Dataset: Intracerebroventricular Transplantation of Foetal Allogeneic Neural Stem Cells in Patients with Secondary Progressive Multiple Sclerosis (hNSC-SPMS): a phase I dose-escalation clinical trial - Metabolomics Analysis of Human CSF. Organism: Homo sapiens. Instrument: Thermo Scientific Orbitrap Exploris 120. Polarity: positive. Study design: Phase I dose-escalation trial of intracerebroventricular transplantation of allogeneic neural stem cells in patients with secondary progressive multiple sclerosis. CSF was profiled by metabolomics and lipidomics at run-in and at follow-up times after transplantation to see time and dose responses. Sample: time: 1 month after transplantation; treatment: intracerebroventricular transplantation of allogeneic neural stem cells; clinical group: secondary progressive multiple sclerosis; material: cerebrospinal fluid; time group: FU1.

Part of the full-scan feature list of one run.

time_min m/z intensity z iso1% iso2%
2.37 632.920 8.6e4 - - -
2.37 558.681 7.8e5 1 17 -
2.37 289.154 6.3e5 - - -
2.37 540.702 5.5e5 3 81 -
2.37 267.172 4.6e5 - - -
2.37 249.185 3.7e5 - - -
2.37 620.403 3.6e5 3 115 -
2.37 635.078 3.0e5 - - -
2.37 802.035 2.5e5 2 89 -
2.37 542.850 2.5e5 - - -
2.37 618.751 2.3e5 - - -
2.37 445.277 2.1e5 2 40 -
2.37 472.902 1.4e5 - - -
2.37 677.449 1.3e5 - - -
2.37 477.328 1.2e5 - - -
2.37 685.427 1.1e5 - - -
2.37 352.898 1.1e5 - - -
2.37 487.980 8.4e4 - - -
2.38 544.005 8.4e5 3 90 -
2.38 731.466 8.2e5 - - -
2.38 508.341 5.9e5 2 57 -
2.38 605.727 4.7e5 3 118 -
2.38 622.054 4.1e5 - - -
2.38 413.281 4.1e5 2 47 -
2.38 603.402 2.8e5 2 68 -
2.38 637.064 2.2e5 - - -
2.38 608.048 2.0e5 - - -
2.38 145.986 1.8e5 - - -
2.38 670.400 1.8e5 2 67 -
2.38 683.776 1.3e5 - - -
2.38 600.924 1.3e5 2 95 -
2.38 566.361 1.2e5 - - -
2.38 939.596 1.2e5 - - -
2.38 657.412 9.6e4 - - -
2.38 482.296 9.2e4 - - -
2.38 610.907 8.4e4 - - -
2.38 478.980 7.2e5 3 61 -
2.38 484.385 6.3e5 1 27 -
2.38 607.713 4.7e5 - - -
2.38 505.863 3.0e5 - - -
2.38 669.100 1.8e5 - - -
2.38 710.958 1.7e5 - - -
2.38 518.324 1.7e5 - - -
2.38 670.753 1.6e5 3 103 -
2.38 410.803 1.4e5 - - -
2.38 577.356 1.2e5 - - -
2.38 540.841 1.1e5 - - -
2.38 147.984 1.0e5 - - -
2.38 587.424 9.4e5 2 65 -
2.38 492.364 8.9e5 2 74 -
2.38 527.678 7.2e5 3 100 -
2.38 609.939 6.3e5 2 42 -
2.38 529.330 5.9e5 3 98 -
2.38 820.600 5.2e5 1 46 -
2.38 682.485 4.7e5 2 73 -
2.38 704.498 4.6e5 2 80 -
2.38 526.026 4.4e5 3 92 -
2.38 465.956 4.2e5 3 69 -
2.38 591.052 4.0e5 3 76 -
2.38 486.328 3.9e5 - - -
2.38 592.703 2.8e5 3 98 -
2.38 515.380 2.5e5 - - -
2.38 604.075 2.5e5 3 135 -
2.38 541.370 2.2e5 - - -
2.38 589.399 2.2e5 3 87 -
2.38 483.851 1.8e5 - - -
2.38 423.264 1.8e5 - - -
2.38 110.522 1.6e5 - - -
2.38 121.966 1.5e5 - - -
2.38 464.304 1.5e5 - - -
2.38 515.847 1.3e5 - - -
2.38 656.077 1.3e5 - - -
2.38 654.424 1.3e5 3 113 -
2.38 685.762 1.1e5 - - -
2.38 488.873 1.1e5 - - -
2.38 488.092 9.1e4 - - -
2.39 630.479 8.1e5 1 38 -
2.39 776.574 3.9e5 - - -
2.39 780.022 3.4e5 2 85 -
2.39 581.389 2.1e5 - - -
2.39 825.555 9.5e5 1 42 13
2.39 357.300 2.8e5 - - -
2.39 465.280 2.3e5 - - -
2.39 770.851 1.2e5 - - -
2.40 732.971 9.2e4 - - -
2.40 362.926 1.0e6 - - -
2.40 782.500 9.5e5 2 107 -
2.40 167.055 7.6e5 - - -
2.40 298.082 5.9e5 - - -
2.40 804.513 5.4e5 2 88 -
2.40 294.939 5.0e5 - - -
2.40 443.031 4.7e5 - - -
2.40 626.373 3.8e5 2 72 -
2.40 135.003 3.6e5 - - -
2.40 415.087 3.3e5 - - -
2.40 365.136 2.9e5 - - -
2.40 721.434 2.8e5 2 94 -
2.40 531.313 2.8e5 2 68 -
2.40 877.561 2.7e5 2 98 -
2.40 699.420 2.7e5 2 75 -
2.40 417.345 2.6e5 - - -
2.40 433.076 2.2e5 - - -
2.40 553.326 2.2e5 - - -
2.40 648.386 2.2e5 - - -
2.40 465.013 1.9e5 - - -
2.40 826.527 1.7e5 2 119 -
2.40 281.051 1.7e5 - - -
2.40 270.978 1.7e5 - - -
2.40 656.412 1.6e5 - - -
2.40 899.574 1.3e5 2 126 -
2.40 140.068 1.1e5 - - -
2.41 355.070 5.6e5 - - -
2.41 498.901 5.4e5 - - -
2.41 149.045 4.8e5 - - -
2.41 406.138 4.6e5 1 23 -
2.41 190.071 4.6e5 - - -
2.41 427.068 4.4e5 - - -
2.41 604.360 3.9e5 2 45 -
2.41 855.547 3.5e5 2 106 -
2.41 971.650 3.1e5 1 54 -
2.41 224.063 2.6e5 - - -
2.41 299.062 2.6e5 - - -
2.41 634.876 1.9e5 - - -
2.41 569.359 1.0e5 - - -
2.41 496.813 8.3e4 - - -
2.41 927.623 5.7e5 1 44 -
2.41 463.265 3.7e5 - - -
2.42 445.314 7.5e5 1 24 -
2.42 355.284 7.2e5 1 25 -
2.42 776.574 4.3e5 1 45 -
2.42 373.295 3.1e5 - - -
2.42 383.204 3.1e5 - - -
2.42 390.322 2.7e5 - - -
2.42 781.026 1.3e5 - - -
2.42 704.498 1.0e5 - - -
2.42 853.571 1.0e5 - - -
2.42 402.259 9.5e5 2 36 -
2.42 586.453 8.5e5 1 28 -
2.42 565.411 8.4e5 2 72 -
2.42 684.962 8.2e5 2 80 -
2.42 758.009 5.3e5 2 103 -
2.42 555.080 4.8e5 - - -
2.42 587.424 4.7e5 2 57 -
2.42 492.364 4.6e5 2 60 -
2.42 527.678 4.4e5 3 67 -
2.42 464.315 4.3e5 2 52 -
2.42 660.471 4.2e5 2 73 -
2.42 239.095 3.5e5 - - -
2.42 591.051 3.3e5 3 72 -
2.42 421.794 3.2e5 - - -
2.42 641.402 2.4e5 3 69 -
2.42 574.724 2.4e5 3 84 -
2.42 486.328 2.3e5 2 55 -
2.42 755.532 2.1e5 - - -
2.42 542.688 2.1e5 - - -
2.42 628.195 2.0e5 1 60 -
2.42 682.485 2.0e5 2 73 -
2.42 922.668 1.7e5 1 56 -
2.42 461.837 1.7e5 - - -
2.42 221.084 1.7e5 - - -
2.42 480.631 1.7e5 - - -
2.42 831.558 1.4e5 - - -
2.42 391.268 1.2e5 - - -
2.42 514.879 1.0e5 - - -
2.42 669.435 8.9e4 - - -
2.43 470.351 7.7e5 2 46 -
2.43 514.654 7.5e5 3 81 -
2.43 513.003 7.1e5 3 56 -
2.43 732.547 5.4e5 1 42 -
2.43 576.376 5.1e5 3 83 -
2.43 561.701 4.8e5 3 84 -
2.43 578.028 4.3e5 3 117 -
2.43 529.664 3.7e5 3 54 -
2.43 560.383 3.1e5 - - -
2.43 511.351 3.1e5 3 78 -
2.43 559.375 3.0e5 2 64 -
2.43 526.026 2.1e5 3 91 -
2.43 733.519 2.1e5 2 106 -
2.43 627.061 2.0e5 - - -
2.43 564.021 2.0e5 - - -
2.43 496.675 1.7e5 3 93 -
2.43 474.298 1.7e5 - - -
2.43 556.898 1.6e5 - - -
2.43 466.291 1.6e5 - - -
2.43 654.760 1.5e5 - - -
2.43 589.399 1.4e5 - - -
2.43 110.522 1.4e5 - - -
2.43 543.022 8.7e4 - - -
2.43 404.236 8.5e4 - - -
2.43 533.330 8.3e4 - - -
2.43 499.979 6.2e5 3 68 -
2.43 498.662 3.9e5 3 55 -
2.43 625.074 2.4e5 3 96 -
2.43 677.407 1.1e5 - - -
2.43 521.118 9.6e5 1 34 27
2.43 124.087 8.3e5 - - -
2.43 113.071 7.8e5 - - -
2.43 735.997 7.4e5 2 70 -
2.43 638.458 6.3e5 2 62 -
2.43 637.109 5.7e5 1 50 36
2.43 448.338 3.4e5 2 45 -
2.43 639.750 2.2e5 3 72 -
2.43 623.422 2.2e5 3 87 -
2.43 534.885 1.7e5 - - -
2.43 439.824 1.7e5 - - -
2.43 831.057 1.4e5 - - -
2.43 483.652 1.4e5 3 80 -
2.43 560.131 1.2e5 - - -
2.43 630.194 9.3e4 - - -
2.44 543.398 7.5e5 2 71 -
2.44 442.302 3.2e5 2 50 -
2.44 537.362 3.0e5 2 84 -
2.44 560.049 2.5e5 - - -
2.44 632.423 2.1e5 2 42 -
2.44 878.641 2.0e5 - - -
2.44 711.506 1.9e5 2 88 -
2.44 545.372 1.8e5 - - -
2.44 583.093 1.7e5 - - -
2.44 558.153 1.1e5 - - -
2.44 664.419 8.7e4 - - -
2.44 713.983 7.4e5 2 81 -
2.44 548.677 4.6e5 3 81 -
2.44 547.025 4.3e5 3 95 -
2.44 563.687 4.1e5 - - -
2.44 610.398 1.8e5 3 105 -
2.44 677.909 1.2e5 - - -
2.45 883.597 7.2e5 - - -
2.45 616.445 4.4e5 2 70 -
2.45 485.303 3.9e5 3 63 -
2.45 626.726 3.8e5 - - -
2.45 542.427 3.5e5 - - -
2.45 612.050 3.1e5 3 116 -
2.45 279.159 3.0e5 - - -
2.45 642.407 2.0e5 - - -
2.45 610.410 2.0e5 2 74 -
2.45 809.043 1.8e5 2 64 -
2.45 674.441 1.6e5 - - -
2.45 627.395 1.5e5 - - -
2.45 569.861 1.5e5 - - -
2.45 655.394 1.4e5 - - -
2.45 582.848 1.4e5 - - -
2.45 673.772 1.3e5 - - -
2.45 761.992 9.8e4 - - -
2.45 556.156 5.2e5 1 48 -
2.45 833.535 3.8e5 1 62 -
2.45 521.385 2.4e5 2 88 -
2.45 515.851 1.6e5 - - -
2.46 688.522 2.9e5 - - -
2.46 675.424 2.3e5 - - -
2.46 690.436 1.4e5 - - -
2.46 560.334 1.2e5 - - -
2.46 790.010 7.6e5 - - -
2.46 811.521 7.5e5 2 90 -
2.46 248.059 5.2e5 - - -
2.46 401.288 4.4e5 - - -
2.46 382.045 3.7e5 - - -
2.46 906.582 2.7e5 2 85 -
2.46 549.858 2.7e5 - - -
2.46 448.117 2.4e5 - - -
2.46 733.147 1.6e5 - - -
2.46 341.018 1.4e5 - - -
2.46 620.393 1.4e5 - - -
2.46 547.847 1.2e5 - - -
2.47 299.062 6.3e5 - - -
2.47 87.092 5.1e5 - - -
2.47 298.082 4.3e5 - - -
2.47 834.036 3.9e5 2 61 -
2.47 884.568 3.7e5 - - -
2.47 884.600 3.6e5 - - -
2.47 299.079 3.4e5 - - -
2.47 739.107 3.1e5 1 63 -
2.47 655.142 2.4e5 - - -
2.47 370.057 1.7e5 - - -
2.47 911.132 1.4e5 - - -
2.47 642.908 1.4e5 - - -
2.47 547.059 1.3e5 - - -
2.47 679.424 1.1e5 - - -
2.47 839.570 9.0e5 1 50 -
2.47 359.029 3.4e5 - - -
2.47 357.261 3.3e5 - - -
2.47 660.748 2.8e5 3 71 -
2.47 675.758 1.8e5 - - -
2.47 779.154 1.8e5 - - -
2.47 797.139 1.0e5 - - -
2.47 598.882 8.9e4 - - -
2.47 224.063 6.9e5 - - -
2.47 315.093 6.5e5 - - -
2.47 692.145 5.8e5 1 38 33
2.47 732.148 5.1e5 - - -
2.47 313.235 4.9e5 - - -
2.47 322.078 3.4e5 - - -
2.47 527.845 2.8e5 - - -
2.47 308.026 2.3e5 - - -
2.47 768.999 2.1e5 - - -
2.47 525.332 2.1e5 - - -
2.47 670.156 1.6e5 - - -
2.47 716.229 1.4e5 1 63 -
2.47 264.090 1.3e5 - - -
2.47 727.212 1.3e5 - - -
2.47 503.108 9.7e4 - - -
2.48 789.508 8.8e5 - - -
2.48 519.139 7.4e5 1 49 29
2.48 885.070 2.9e5 - - -
2.48 691.140 2.5e5 - - -
2.48 357.067 2.4e5 - - -
2.48 791.013 2.1e5 - - -
2.48 447.100 1.9e5 - - -
2.48 73.047 1.0e5 - - -
2.48 843.144 5.2e5 1 67 50
2.48 725.142 4.0e5 1 60 -
2.48 597.376 2.6e5 3 114 -
2.48 80.037 2.2e5 - - -
2.48 374.099 1.3e5 - - -
2.49 767.495 1.0e6 2 83 -
2.49 731.149 9.3e5 - - -
2.49 778.155 4.9e5 - - -
2.49 724.144 4.4e5 - - -
2.49 862.555 3.8e5 2 65 -
2.49 534.002 6.0e5 - - -
2.49 733.242 4.2e5 1 49 -
2.49 790.511 4.1e5 - - -
2.49 432.283 2.8e5 - - -
2.49 673.171 2.6e5 - - -
2.49 598.379 2.4e5 - - -
2.49 644.495 2.4e5 - - -
2.49 499.979 1.7e5 - - -
2.49 709.781 1.6e5 - - -
2.49 515.349 1.3e5 - - -
2.49 834.615 1.2e5 - - -
2.50 649.450 9.8e5 1 37 -
2.50 503.356 4.3e5 - - -
2.50 646.408 3.6e5 - - -
2.50 102.128 2.7e5 - - -
2.50 787.030 2.1e5 - - -
2.50 840.542 1.9e5 2 60 -
2.50 646.073 1.8e5 - - -
2.50 672.919 1.0e5 - - -
2.50 795.545 7.0e5 1 45 -
2.50 745.984 5.0e5 2 50 -
2.50 80.050 4.3e5 - - -
2.50 493.336 2.5e5 2 49 -
2.50 790.589 2.4e5 - - -
2.50 595.723 2.3e5 3 103 -
2.50 413.090 2.2e5 - - -
2.50 588.396 2.0e5 2 56 -
2.50 661.443 1.6e5 - - -
2.50 941.639 1.5e5 - - -
2.50 503.320 1.4e5 - - -
2.50 518.678 1.1e5 - - -
2.51 691.970 5.4e5 2 80 -
2.51 534.336 4.3e5 - - -
2.51 572.419 4.2e5 2 63 -
2.51 743.004 4.1e5 2 77 -
2.51 594.432 3.8e5 - - -
2.51 765.017 3.3e5 2 71 -
2.51 499.372 3.2e5 2 55 -
2.51 667.480 2.6e5 2 65 -
2.51 644.756 1.9e5 - - -
2.51 471.825 1.8e5 - - -
2.51 147.984 1.5e5 - - -
2.51 545.373 1.4e5 - - -
2.51 521.886 1.1e5 - - -
2.51 566.372 4.8e5 3 91 -
2.51 581.048 4.3e5 3 79 -
2.51 532.350 3.4e5 3 83 -
2.51 428.802 3.2e5 2 63 -
2.51 547.025 2.3e5 3 92 -
2.51 598.044 2.1e5 - - -
2.51 579.396 2.0e5 - - -
2.51 69.045 1.1e5 - - -
2.51 619.925 1.1e5 - - -
2.51 620.897 1.0e5 - - -
2.52 517.674 5.8e5 3 76 -
2.52 745.482 5.6e5 1 45 -
2.52 412.093 3.3e5 - - -
2.52 470.628 3.2e5 3 60 -
2.52 455.953 1.6e5 3 66 -
2.52 569.028 1.3e5 - - -
2.52 574.607 1.2e5 - - -
2.52 795.204 1.1e5 - - -
2.52 610.398 9.3e4 3 87 -
2.52 468.845 9.1e4 - - -
2.52 723.143 7.7e5 - - -
2.52 519.326 7.4e5 3 95 -
2.52 568.024 6.3e5 3 103 -
2.52 582.700 4.5e5 3 90 -
2.52 631.398 4.3e5 3 80 -
2.52 648.947 3.5e5 - - -
2.52 629.746 2.3e5 3 120 -
2.52 578.879 2.2e5 - - -
2.52 485.303 2.1e5 3 70 -
2.52 566.384 2.1e5 - - -
2.52 695.107 1.7e5 - - -
2.52 646.743 1.4e5 - - -
2.52 693.120 1.3e5 - - -
2.52 615.740 1.2e5 - - -
2.52 706.429 1.1e5 2 93 -
2.52 639.932 1.0e5 - - -
2.52 657.423 8.2e4 - - -
2.52 502.999 7.4e5 3 80 -
